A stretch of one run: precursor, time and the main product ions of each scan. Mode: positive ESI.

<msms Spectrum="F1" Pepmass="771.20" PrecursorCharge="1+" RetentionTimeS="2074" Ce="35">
<masses>529.11 547.04 565.00 571.03 613.09 699.15 717.03 735.05 752.43 753.10</masses>
<heights>12 22 14 10 10 7 21 100 7 77</heights>
</msms>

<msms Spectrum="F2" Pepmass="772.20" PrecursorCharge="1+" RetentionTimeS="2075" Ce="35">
<masses>397.26 419.23 505.23 507.35 530.28 547.31 548.15 564.98 566.12 572.20 573.35 574.18 575.33 591.34 592.38 609.29 610.25 614.19 685.36 700.23 709.50 718.05 727.27 728.39 735.57 736.23 753.44 754.07</masses>
<heights>17 5 12 9 9 7 24 9 17 14 6 12 6 23 9 32 17 7 31 7 6 22 37 16 21 100 35 82</heights>
</msms>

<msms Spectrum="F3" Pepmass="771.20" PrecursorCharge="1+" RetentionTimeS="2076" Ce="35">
<masses>529.05 547.06 564.98 571.06 608.20 613.07 699.13 717.08 735.06 752.95</masses>
<heights>12 24 14 10 5 9 7 21 100 83</heights>
</msms>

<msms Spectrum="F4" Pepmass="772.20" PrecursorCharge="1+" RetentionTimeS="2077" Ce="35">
<masses>419.39 505.31 507.38 530.20 547.31 548.11 566.01 572.08 573.27 574.23 575.24 591.18 592.32 609.19 610.26 614.14 685.31 686.40 700.23 718.12 726.55 727.37 728.36 736.09 741.29 742.42 753.14 754.12</masses>
<heights>7 10 8 16 7 18 8 8 15 17 6 18 12 54 22 12 34 14 7 18 7 33 39 74 7 11 11 100</heights>
</msms>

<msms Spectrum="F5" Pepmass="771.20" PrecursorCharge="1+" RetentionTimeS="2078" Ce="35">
<masses>487.20 505.25 529.11 547.05 565.00 571.10 572.19 573.20 574.27 607.25 608.29 609.27 613.16 685.49 699.05 717.02 726.43 727.38 735.05 740.34 752.44 753.06</masses>
<heights>4 4 11 23 14 12 10 19 8 5 16 13 11 5 7 22 7 23 100 4 15 82</heights>
</msms>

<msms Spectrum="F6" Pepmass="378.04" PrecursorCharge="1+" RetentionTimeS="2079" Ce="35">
<masses>309.99</masses>
<heights>100</heights>
</msms>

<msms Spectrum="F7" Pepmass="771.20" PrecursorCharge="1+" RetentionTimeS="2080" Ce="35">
<masses>487.22 488.16 505.35 523.31 529.10 547.10 565.09 571.17 572.25 573.23 574.23 590.30 591.38 607.32 608.26 609.25 613.00 669.33 685.37 713.30 717.22 722.33 726.34 727.35 735.02 740.33 752.46 753.20</masses>
<heights>12 13 9 13 11 24 15 9 12 31 15 10 8 7 26 26 10 6 18 5 16 8 16 77 100 7 37 92</heights>
</msms>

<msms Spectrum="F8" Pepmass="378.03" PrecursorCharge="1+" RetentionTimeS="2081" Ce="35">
<masses>309.98</masses>
<heights>100</heights>
</msms>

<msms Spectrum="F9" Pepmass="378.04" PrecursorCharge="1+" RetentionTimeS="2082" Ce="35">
<masses>309.97</masses>
<heights>100</heights>
</msms>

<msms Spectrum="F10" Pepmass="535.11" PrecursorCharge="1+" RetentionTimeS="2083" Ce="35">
<masses>287.17 329.18 353.15 395.14 517.08</masses>
<heights>100 5 5 5 13</heights>
</msms>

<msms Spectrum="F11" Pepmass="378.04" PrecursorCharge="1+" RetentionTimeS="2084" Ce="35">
<masses>309.97</masses>
<heights>100</heights>
</msms>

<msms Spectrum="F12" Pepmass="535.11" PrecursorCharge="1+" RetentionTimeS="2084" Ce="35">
<masses>287.09 329.17 395.12 517.02</masses>
<heights>100 5 5 13</heights>
</msms>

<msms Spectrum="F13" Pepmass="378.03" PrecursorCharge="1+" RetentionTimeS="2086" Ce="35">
<masses>309.97</masses>
<heights>100</heights>
</msms>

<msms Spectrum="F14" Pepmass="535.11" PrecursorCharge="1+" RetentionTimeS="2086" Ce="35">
<masses>287.16 353.22 490.92 517.22</masses>
<heights>100 5 6 14</heights>
</msms>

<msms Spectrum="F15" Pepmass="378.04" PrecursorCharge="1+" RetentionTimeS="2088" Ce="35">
<masses>309.96</masses>
<heights>100</heights>
</msms>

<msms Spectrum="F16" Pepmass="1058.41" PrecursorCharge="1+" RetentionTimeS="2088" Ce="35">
<masses>349.12 383.28 393.19 407.30 417.31 435.29 449.17 473.11 521.22 539.17 557.19 575.04 595.21 613.19 631.19 689.30 699.36 703.33 720.46 721.21 810.12 837.32 879.10 896.27 970.31 1013.87 1014.50 1040.32</masses>
<heights>31 29 27 24 46 21 31 42 35 23 22 22 100 60 61 26 20 30 31 23 27 21 44 76 52 48 72 81</heights>
</msms>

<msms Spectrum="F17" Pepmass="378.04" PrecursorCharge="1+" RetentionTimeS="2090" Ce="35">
<masses>309.99</masses>
<heights>100</heights>
</msms>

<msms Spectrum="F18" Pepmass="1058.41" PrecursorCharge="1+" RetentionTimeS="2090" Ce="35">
<masses>383.34 393.28 407.36 417.07 449.19 473.24 521.16 577.13 595.19 613.13 630.88 720.64 749.23 807.19 810.21 842.90 851.40 852.55 860.77 878.56 881.83 895.50 896.33 897.45 970.72 972.30 1014.32 1040.29</masses>
<heights>15 25 40 24 48 21 23 23 30 28 20 26 15 26 16 18 15 15 21 24 25 16 40 20 26 18 100 60</heights>
</msms>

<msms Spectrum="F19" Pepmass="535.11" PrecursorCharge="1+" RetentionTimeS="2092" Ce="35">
<masses>287.09</masses>
<heights>100</heights>
</msms>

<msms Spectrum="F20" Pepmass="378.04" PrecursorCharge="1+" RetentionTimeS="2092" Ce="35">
<masses>309.97</masses>
<heights>100</heights>
</msms>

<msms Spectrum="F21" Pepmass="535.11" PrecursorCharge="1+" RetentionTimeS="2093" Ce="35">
<masses>287.08</masses>
<heights>100</heights>
</msms>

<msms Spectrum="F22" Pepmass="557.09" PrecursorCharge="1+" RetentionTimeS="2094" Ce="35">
<masses>271.08 309.08 471.18 513.12</masses>
<heights>5 18 16 100</heights>
</msms>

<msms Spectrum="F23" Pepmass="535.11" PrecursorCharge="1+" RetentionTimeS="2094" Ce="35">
<masses>287.05</masses>
<heights>100</heights>
</msms>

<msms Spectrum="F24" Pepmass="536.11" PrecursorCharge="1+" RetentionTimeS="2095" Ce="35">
<masses>287.16 288.12 518.12</masses>
<heights>68 100 6</heights>
</msms>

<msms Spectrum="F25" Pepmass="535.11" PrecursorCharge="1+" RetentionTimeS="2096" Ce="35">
<masses>287.09</masses>
<heights>100</heights>
</msms>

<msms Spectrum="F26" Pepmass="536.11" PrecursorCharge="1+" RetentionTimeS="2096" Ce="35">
<masses>287.08 288.08 518.16</masses>
<heights>64 100 5</heights>
</msms>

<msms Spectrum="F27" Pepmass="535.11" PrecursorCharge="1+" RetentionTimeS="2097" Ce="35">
<masses>287.11</masses>
<heights>100</heights>
</msms>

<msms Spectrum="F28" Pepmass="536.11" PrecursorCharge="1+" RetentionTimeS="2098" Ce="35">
<masses>287.08 288.07 518.14</masses>
<heights>63 100 5</heights>
</msms>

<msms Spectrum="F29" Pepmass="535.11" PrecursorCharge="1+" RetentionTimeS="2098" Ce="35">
<masses>287.08</masses>
<heights>100</heights>
</msms>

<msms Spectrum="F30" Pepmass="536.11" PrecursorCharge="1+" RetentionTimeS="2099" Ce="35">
<masses>287.11 288.09 518.10</masses>
<heights>61 100 5</heights>
</msms>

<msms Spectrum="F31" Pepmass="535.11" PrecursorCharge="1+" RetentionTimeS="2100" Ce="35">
<masses>287.07</masses>
<heights>100</heights>
</msms>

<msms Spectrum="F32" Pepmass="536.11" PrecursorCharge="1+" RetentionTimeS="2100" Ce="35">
<masses>287.10 288.09 518.18</masses>
<heights>64 100 5</heights>
</msms>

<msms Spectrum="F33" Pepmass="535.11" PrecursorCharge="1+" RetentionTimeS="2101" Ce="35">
<masses>287.08</masses>
<heights>100</heights>
</msms>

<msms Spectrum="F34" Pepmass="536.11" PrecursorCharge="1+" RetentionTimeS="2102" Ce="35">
<masses>287.12 288.11 518.08</masses>
<heights>62 100 5</heights>
</msms>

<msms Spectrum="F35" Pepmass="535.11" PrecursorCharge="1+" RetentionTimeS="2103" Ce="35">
<masses>287.10</masses>
<heights>100</heights>
</msms>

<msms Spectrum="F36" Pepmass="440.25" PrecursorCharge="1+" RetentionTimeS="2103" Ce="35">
<masses>145.07 163.02 216.97 222.97 225.13 240.93 243.09 255.19 258.93 273.16 276.90 294.93 404.86</masses>
<heights>7 14 10 5 7 13 13 4 55 8 19 100 4</heights>
</msms>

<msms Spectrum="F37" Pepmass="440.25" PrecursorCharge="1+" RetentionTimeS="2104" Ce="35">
<masses>145.06 162.98 217.00 225.21 241.14 243.09 255.13 258.98 272.99 276.91 294.91 312.90 404.82</masses>
<heights>7 13 9 7 11 13 5 52 9 18 100 5 5</heights>
</msms>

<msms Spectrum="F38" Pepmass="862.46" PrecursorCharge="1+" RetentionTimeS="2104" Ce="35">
<masses>292.17 614.18 700.34 701.47 812.37 818.23 844.50 845.59</masses>
<heights>4 7 16 5 4 26 100 5</heights>
</msms>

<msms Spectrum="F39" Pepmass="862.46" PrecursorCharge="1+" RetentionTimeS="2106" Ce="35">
<masses>614.30 650.15 682.33 700.55 776.29 816.97 818.37 819.42 829.52 830.38 844.43 845.51</masses>
<heights>8 7 4 7 5 6 17 6 5 5 100 9</heights>
</msms>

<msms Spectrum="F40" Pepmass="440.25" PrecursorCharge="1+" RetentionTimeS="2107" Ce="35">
<masses>145.00 162.96 216.88 222.95 225.18 240.97 243.15 255.08 258.92 272.96 276.90 294.90 404.84</masses>
<heights>7 13 9 5 5 14 13 4 53 11 20 100 5</heights>
</msms>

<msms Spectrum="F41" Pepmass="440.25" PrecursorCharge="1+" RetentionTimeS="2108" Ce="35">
<masses>145.00 163.07 217.01 223.08 225.09 240.95 243.16 255.17 258.96 273.13 276.84 294.97 312.80 404.84 422.77</masses>
<heights>7 12 9 5 7 13 13 4 56 8 18 100 6 5 4</heights>
</msms>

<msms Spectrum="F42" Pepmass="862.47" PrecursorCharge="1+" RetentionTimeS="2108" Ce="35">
<masses>614.33 700.32 817.72 818.36 819.35 830.38 844.44 845.40</masses>
<heights>7 10 6 18 14 6 100 12</heights>
</msms>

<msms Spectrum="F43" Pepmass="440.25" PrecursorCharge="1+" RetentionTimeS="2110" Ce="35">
<masses>145.06 162.92 217.04 222.92 225.14 240.92 243.08 255.13 258.97 273.00 276.87 294.94 312.86 404.82 422.52</masses>
<heights>8 14 9 5 7 13 13 4 52 10 19 100 4 4 4</heights>
</msms>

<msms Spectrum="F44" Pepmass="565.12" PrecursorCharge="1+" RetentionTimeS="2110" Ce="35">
<masses>317.11</masses>
<heights>100</heights>
</msms>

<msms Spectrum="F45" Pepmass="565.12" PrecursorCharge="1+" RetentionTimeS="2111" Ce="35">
<masses>317.08</masses>
<heights>100</heights>
</msms>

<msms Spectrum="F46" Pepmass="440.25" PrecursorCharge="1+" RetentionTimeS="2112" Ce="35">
<masses>145.06 162.95 216.96 222.90 225.15 241.19 243.17 255.23 258.98 272.97 277.04 294.91 404.65</masses>
<heights>6 14 8 4 6 9 12 4 52 9 14 100 6</heights>
</msms>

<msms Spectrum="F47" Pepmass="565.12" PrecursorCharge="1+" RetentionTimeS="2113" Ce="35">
<masses>317.07</masses>
<heights>100</heights>
</msms>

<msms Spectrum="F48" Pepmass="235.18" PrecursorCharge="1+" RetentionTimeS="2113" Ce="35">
<masses>86.08</masses>
<heights>100</heights>
</msms>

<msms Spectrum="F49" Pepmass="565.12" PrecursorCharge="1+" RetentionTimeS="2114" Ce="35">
<masses>317.08 547.11</masses>
<heights>100 4</heights>
</msms>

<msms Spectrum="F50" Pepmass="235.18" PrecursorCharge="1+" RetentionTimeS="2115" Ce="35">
<masses>86.09</masses>
<heights>100</heights>
</msms>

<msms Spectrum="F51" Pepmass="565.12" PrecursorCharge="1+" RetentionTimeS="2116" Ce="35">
<masses>317.09 547.11</masses>
<heights>100 5</heights>
</msms>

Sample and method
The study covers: Glycyrrhiza glabra, Glycyrrhiza pallidiflora, Glycyrrhiza uralensis
MS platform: LTQ-FT (Thermo Fisher Scientific)
This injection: isolate: KDRI2022_SE34_GU0001; organism: Glycyrrhiza uralensis; tissue: leaf
Dataset: Comparison of leaf metabolits among Glycyrrhiza species
